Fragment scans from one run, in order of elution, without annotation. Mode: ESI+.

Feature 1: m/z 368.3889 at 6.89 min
Peak m/z, Abundance (%)
79.0553, 2
81.0711, 3
85.0774, 30
85.1027, 3
91.9227, 2
110.0734, 2
147.1184, 3
172.1715, 12
254.1566, 2
368.3878, 100

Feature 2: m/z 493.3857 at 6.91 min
Peak m/z, Abundance (%)
85.0772, 3
89.0610, 4
103.0743, 3
109.1027, 4
196.8515, 3
239.0258, 3
253.9489, 3
256.2660, 6
269.1382, 7
285.8202, 4
308.8131, 13
309.8213, 3
318.7976, 18
336.8018, 36
363.7877, 21
381.2609, 36
381.8009, 34
382.2701, 5
408.7441, 3
408.7959, 14
426.8054, 18
471.8062, 13
489.8051, 24
493.3861, 100

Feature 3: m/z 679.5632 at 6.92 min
Peak m/z, Abundance (%)
104.9586, 4
112.9339, 4
163.1131, 5
190.1245, 8
192.1407, 26
201.9864, 5
233.7629, 5
237.1369, 6
238.1482, 5
264.1225, 100
265.1291, 10
282.1338, 69
283.1404, 7
342.9768, 5
383.1475, 5
439.2101, 7
495.2718, 15
502.4835, 6
533.2923, 5
607.3961, 8

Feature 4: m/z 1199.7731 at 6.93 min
Peak m/z, Abundance (%)
83.0502, 1
107.0501, 1
163.1140, 5
164.1175, 3
203.1429, 7
205.1240, 1
219.1742, 100
220.1778, 22
221.1847, 4
222.1852, 1
564.2433, 3
565.2333, 5
566.2483, 4
567.2464, 1
621.3061, 2
622.3055, 2
677.3660, 3
678.3769, 3
731.2964, 1
732.3082, 1
733.4405, 3
734.4283, 1
735.4393, 1
850.1701, 1
921.5947, 4
922.6055, 3
1152.2665, 1
1199.7708, 45

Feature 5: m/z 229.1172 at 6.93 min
Peak m/z, Abundance (%)
81.0461, 8
83.0615, 3
93.0454, 6
97.0770, 5
106.0415, 23
107.0615, 5
109.0775, 8
110.0727, 5
120.0566, 5
122.0728, 10
130.9673, 4
134.0729, 8
135.0674, 4
136.0889, 4
146.0728, 7
147.0682, 70
147.0806, 21
148.0762, 6
148.0887, 27
149.0821, 14
160.0880, 3
161.0842, 12
163.0996, 9
165.0102, 5
167.0078, 5
173.0831, 6
175.0994, 4
187.0979, 46
188.0793, 4
188.0938, 19
188.1082, 100
189.1139, 20
190.1115, 12
191.1186, 4
202.1116, 8
206.1055, 3

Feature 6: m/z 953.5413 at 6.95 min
Peak m/z, Abundance (%)
83.0504, 22
107.0495, 90
147.0818, 3
149.0599, 17
159.0819, 3
163.1116, 100
164.1170, 9
198.8655, 2
204.9910, 2
205.1223, 18
214.0853, 3
234.7339, 2
415.1816, 4
422.7003, 2
563.2278, 67
564.2276, 25
619.2906, 24
620.3049, 10
628.3807, 3
675.3531, 21
676.3645, 9
711.3014, 3
731.4281, 14
732.4319, 9

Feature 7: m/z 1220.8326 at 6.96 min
Peak m/z, Abundance (%)
83.0502, 7
107.0509, 32
148.0690, 5
149.0612, 8
163.1115, 60
195.0333, 6
205.1262, 8
219.1780, 67
259.1742, 28
262.7072, 6
498.0788, 9
563.2271, 100
564.2448, 27
619.3021, 38
620.3093, 11
675.3538, 48
729.3053, 35
731.4282, 38
732.4299, 12
785.3519, 8
864.9532, 8

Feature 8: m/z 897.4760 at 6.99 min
Peak m/z, Abundance (%)
83.0505, 23
107.0495, 100
111.8474, 3
117.0924, 4
121.0657, 4
147.0811, 3
149.0497, 4
149.0613, 15
163.1115, 57
173.1551, 6
173.9291, 4
185.7897, 4
219.1763, 9
311.9395, 4
406.1071, 4
415.1802, 7
539.2047, 4
563.2286, 52
564.2421, 20
619.2986, 21
620.3022, 7
675.3605, 9
676.3610, 8

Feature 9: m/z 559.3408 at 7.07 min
Peak m/z, Abundance (%)
95.0504, 5
127.0221, 3
128.9245, 9
149.0976, 2
151.1119, 2
181.0690, 2
183.0858, 3
188.9791, 3
204.9544, 11
222.9645, 81
223.9700, 6
224.9425, 2
224.9639, 6
254.2869, 2
261.0212, 6
261.7817, 1
278.9989, 5
279.0269, 100
280.0349, 13
281.0284, 8
335.0896, 18
336.0974, 3
378.0039, 2
410.0970, 1
447.3526, 3

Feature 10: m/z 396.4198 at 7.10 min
Peak m/z, Abundance (%)
88.0767, 2
112.0886, 2
124.9576, 1
144.1301, 1
144.1402, 8
191.1085, 2
193.1247, 2
206.1200, 2
210.2285, 1
224.0158, 1
284.2981, 3
379.3170, 2
396.4195, 100

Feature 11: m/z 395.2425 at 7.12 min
Peak m/z, Abundance (%)
85.0773, 4
90.9781, 17
144.1389, 8
158.9659, 4
176.9880, 3
206.1198, 9
256.7865, 4
284.2975, 6
303.2315, 11
308.1932, 4
349.2411, 37
350.2417, 7
395.2401, 100

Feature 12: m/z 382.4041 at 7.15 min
Peak m/z, Abundance (%)
81.0713, 10
83.0867, 14
85.0771, 10
85.1022, 17
101.0607, 9
109.1027, 9
158.1540, 100
288.8935, 8
308.9045, 9
315.1948, 10
321.3177, 10
336.9004, 17
338.3478, 44

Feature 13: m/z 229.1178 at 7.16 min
Peak m/z, Abundance (%)
95.0619, 9
106.0402, 19
107.0619, 8
109.0772, 4
110.0728, 15
111.0806, 4
120.0570, 4
122.0730, 14
130.9677, 5
134.0728, 4
135.0677, 4
136.0884, 3
146.0729, 10
146.9991, 4
147.0682, 59
147.0806, 17
148.0754, 11
148.0886, 33
149.0719, 10
149.0839, 24
151.0997, 5
160.0888, 4
161.0820, 18
163.0998, 11
165.0102, 8
173.0843, 8
175.0993, 5
187.0975, 44
188.0939, 28
188.1081, 100
189.1139, 30
190.1115, 10
191.1185, 4
202.1111, 4
211.1292, 11
212.0954, 4

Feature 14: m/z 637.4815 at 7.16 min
Peak m/z, Abundance (%)
101.0720, 6
121.0652, 5
158.1094, 5
171.1486, 6
177.1293, 13
191.1082, 6
233.1939, 49
234.1972, 9
237.1161, 10
273.1874, 10
295.1735, 24
349.2224, 22
377.2156, 9
395.2247, 18
405.3037, 7
433.2823, 9
451.2902, 11
563.4211, 28
564.4138, 8
619.4711, 100
620.4744, 59
621.5023, 7

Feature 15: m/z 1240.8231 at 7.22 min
Peak m/z, Abundance (%)
161.0975, 1
175.1126, 1
188.0851, 1
203.1063, 14
204.1126, 2
217.1615, 1
219.1743, 7
227.1764, 1
259.1431, 6
259.1688, 100
260.1723, 15
351.1451, 1
459.2747, 1
554.6844, 1
581.4031, 1
751.2858, 1
1125.8235, 1

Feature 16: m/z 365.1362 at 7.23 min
Peak m/z, Abundance (%)
87.0929, 4
214.9537, 4
297.1730, 4
303.2351, 14
365.1351, 100

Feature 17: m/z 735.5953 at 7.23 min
Peak m/z, Abundance (%)
96.9289, 2
117.0913, 2
163.8708, 2
174.0916, 3
205.1357, 3
223.1471, 3
233.1311, 5
251.1424, 11
279.1337, 56
280.1412, 6
297.0390, 3
297.1490, 16
298.1519, 3
335.2720, 4
363.2694, 5
391.2585, 100
392.2623, 26
409.2692, 32
410.2807, 13
493.4060, 3
521.3958, 37
522.4087, 15
533.4236, 3
573.2803, 3
651.5369, 5
735.5905, 21

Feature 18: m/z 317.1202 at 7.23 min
Peak m/z, Abundance (%)
80.9485, 16
82.9462, 9
88.9006, 2
90.9779, 4
113.0613, 2
129.8323, 2
149.0610, 3
150.0642, 2
315.0237, 2
317.1202, 100

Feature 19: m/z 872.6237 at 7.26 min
Peak m/z, Abundance (%)
242.1564, 6
290.1791, 5
362.1626, 7
588.3550, 10
639.5316, 5
812.6099, 11
813.6245, 9
872.6183, 100

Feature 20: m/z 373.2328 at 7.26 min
Peak m/z, Abundance (%)
90.9771, 73
327.2268, 100
328.2362, 31
373.2383, 26

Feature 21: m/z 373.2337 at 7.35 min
Peak m/z, Abundance (%)
87.0676, 3
90.9771, 64
211.1285, 4
327.1918, 7
327.2267, 100
328.2362, 24
337.0827, 4
340.3834, 4

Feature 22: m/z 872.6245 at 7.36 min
Peak m/z, Abundance (%)
78.0684, 4
210.9241, 4
221.1734, 4
270.1490, 4
344.1552, 5
357.3481, 4
362.1650, 7
582.4128, 5
700.4833, 7
812.6122, 16
872.6208, 100

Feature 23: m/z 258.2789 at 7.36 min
Peak m/z, Abundance (%)
83.0870, 4
85.0775, 6
85.1024, 22
87.9785, 20
90.9778, 9
97.0769, 7
98.0727, 7
104.0095, 8
109.0772, 5
110.0719, 14
111.0929, 8
112.0878, 7
122.0726, 10
124.0879, 6
130.0877, 9
134.0726, 7
135.0676, 5
136.0876, 7
137.0831, 8
148.0884, 7
149.0838, 6
151.0996, 7
163.1000, 6
175.0990, 7
177.1153, 11
190.1109, 5
199.0998, 6
200.0948, 11
201.0349, 4
202.1107, 10
212.0393, 5
216.1259, 10
217.1232, 19
218.1425, 5
243.1394, 5
258.2788, 100

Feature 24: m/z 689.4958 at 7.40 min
Peak m/z, Abundance (%)
75.0355, 1
76.9052, 1
80.9487, 1
90.9779, 2
93.1315, 1
102.0414, 1
113.0782, 1
244.1256, 1
271.2548, 1
303.1163, 1
305.0231, 1
353.1240, 1
465.2463, 12
496.3932, 1
577.3713, 24
578.3790, 9
579.3942, 2
689.4952, 100

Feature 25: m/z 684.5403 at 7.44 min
Peak m/z, Abundance (%)
75.8874, 3
125.0242, 5
139.1156, 3
144.1061, 4
149.0597, 57
151.0768, 5
169.0513, 13
177.0572, 14
179.0364, 16
193.0514, 8
195.0651, 26
197.0835, 12
221.0444, 73
222.0510, 7
223.0621, 10
239.0547, 100
240.0606, 10
241.0706, 37
244.0424, 3
257.0697, 17
295.1206, 6
297.1368, 5
313.1281, 22
315.1458, 5
415.7704, 4
550.0159, 4

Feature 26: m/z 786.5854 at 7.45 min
Peak m/z, Abundance (%)
87.0452, 3
117.0927, 3
124.0885, 3
226.9544, 3
562.3467, 4
648.3093, 4
674.4756, 17
675.4735, 4
786.5835, 100

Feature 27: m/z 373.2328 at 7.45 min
Peak m/z, Abundance (%)
86.8784, 3
90.9771, 87
208.2047, 4
295.2127, 4
327.2270, 100
328.2291, 38
329.2447, 5
373.2376, 27

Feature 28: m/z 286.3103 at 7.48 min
Peak m/z, Abundance (%)
82.9460, 2
83.0869, 2
85.1026, 18
86.1058, 1
90.9782, 1
97.1023, 2
99.1180, 1
109.0773, 1
110.0723, 1
111.1193, 1
112.0878, 1
123.0933, 1
125.9942, 1
138.1041, 1
149.9622, 1
175.0992, 1
245.1539, 1
268.3051, 2
286.3101, 100

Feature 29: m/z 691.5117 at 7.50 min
Peak m/z, Abundance (%)
90.9779, 2
148.9491, 1
157.0086, 1
216.9245, 1
450.2527, 1
467.2693, 5
579.3873, 17
580.3920, 6
669.4078, 1
691.5109, 100

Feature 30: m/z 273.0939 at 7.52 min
Peak m/z, Abundance (%)
80.9489, 41
81.0708, 19
83.0617, 27
90.9780, 22
97.0664, 29
105.0370, 17
109.0774, 31
110.0725, 43
111.0818, 32
111.0929, 21
112.0882, 23
122.0729, 25
124.0882, 30
146.0729, 18
147.1177, 25
148.0880, 27
149.0835, 23
150.1047, 100
151.0988, 35
163.0996, 23
164.1212, 23
165.0098, 46
165.1156, 19
174.0107, 44
188.0947, 32
198.1517, 19
201.1662, 29
203.1446, 21
216.1274, 21
230.1426, 33
232.0723, 72
233.0782, 32
256.1595, 22
256.2647, 22

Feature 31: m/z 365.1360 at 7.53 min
Peak m/z, Abundance (%)
110.0724, 3
158.9652, 3
184.8900, 10
238.8656, 3
272.0403, 3
285.0853, 3
303.2364, 5
325.2159, 4
365.1353, 100

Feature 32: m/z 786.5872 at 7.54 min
Peak m/z, Abundance (%)
137.8513, 3
562.3387, 6
621.8843, 4
674.4754, 21
675.4689, 10
712.1097, 3
786.5833, 100

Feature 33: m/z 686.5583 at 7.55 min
Peak m/z, Abundance (%)
90.9779, 3
141.0553, 8
151.0775, 31
152.0806, 3
167.0714, 6
169.0494, 33
169.0875, 12
179.0721, 6
195.0650, 29
197.0812, 32
221.0476, 4
223.0635, 26
238.2740, 3
241.0704, 100
242.0767, 10
248.9655, 3
297.1326, 27
315.1493, 12
406.3504, 3
622.8367, 4

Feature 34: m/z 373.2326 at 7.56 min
Peak m/z, Abundance (%)
88.9799, 3
90.9771, 60
112.0882, 4
164.9872, 3
232.2039, 3
327.1932, 7
327.2267, 100
328.2308, 24
373.2361, 26

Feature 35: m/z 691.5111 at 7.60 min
Peak m/z, Abundance (%)
90.9780, 2
104.8901, 1
158.9651, 2
194.1193, 1
208.8916, 2
273.7620, 1
277.0676, 1
309.0334, 1
467.2719, 2
468.2744, 2
578.3692, 1
579.3874, 14
580.3945, 4
678.4824, 2
691.5103, 100

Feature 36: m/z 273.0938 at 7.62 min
Peak m/z, Abundance (%)
83.0617, 1
95.0616, 2
97.0775, 2
106.0576, 1
110.0728, 6
111.0814, 3
112.0881, 2
122.0728, 2
135.0827, 2
136.0885, 2
137.0844, 2
146.0710, 1
146.9984, 2
149.0832, 2
150.0934, 2
150.1042, 10
162.1045, 2
163.0992, 3
165.0094, 4
170.0703, 1
174.0101, 6
175.1002, 2
177.1151, 1
187.0996, 2
188.0948, 2
203.1455, 2
216.1273, 2
230.1429, 3
232.0721, 3
232.1592, 2
233.0775, 2
273.0940, 100

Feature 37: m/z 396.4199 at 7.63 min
Peak m/z, Abundance (%)
83.0866, 2
85.0771, 1
85.1025, 5
90.9779, 1
95.0868, 1
122.0723, 1
132.1760, 1
149.0243, 1
156.8317, 1
158.1552, 2
158.9660, 2
172.1719, 19
173.1745, 2
190.7947, 1
200.2030, 1
379.3190, 5
396.4193, 100

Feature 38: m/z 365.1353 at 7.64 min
Peak m/z, Abundance (%)
110.0724, 4
140.0388, 3
184.8914, 6
193.9141, 4
230.0776, 3
262.7199, 3
303.2346, 5
319.2286, 4
365.1353, 100

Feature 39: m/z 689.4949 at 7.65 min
Peak m/z, Abundance (%)
90.9775, 6
103.0314, 3
208.8914, 4
255.7330, 3
332.2621, 3
465.2482, 12
577.3691, 27
578.3826, 4
579.3928, 6
685.8743, 4
689.4952, 100

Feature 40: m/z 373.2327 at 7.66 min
Peak m/z, Abundance (%)
80.9491, 3
90.9771, 62
95.0868, 3
327.1926, 8
327.2263, 100
328.2290, 30

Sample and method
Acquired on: Q Exactive
Run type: blank
Dataset: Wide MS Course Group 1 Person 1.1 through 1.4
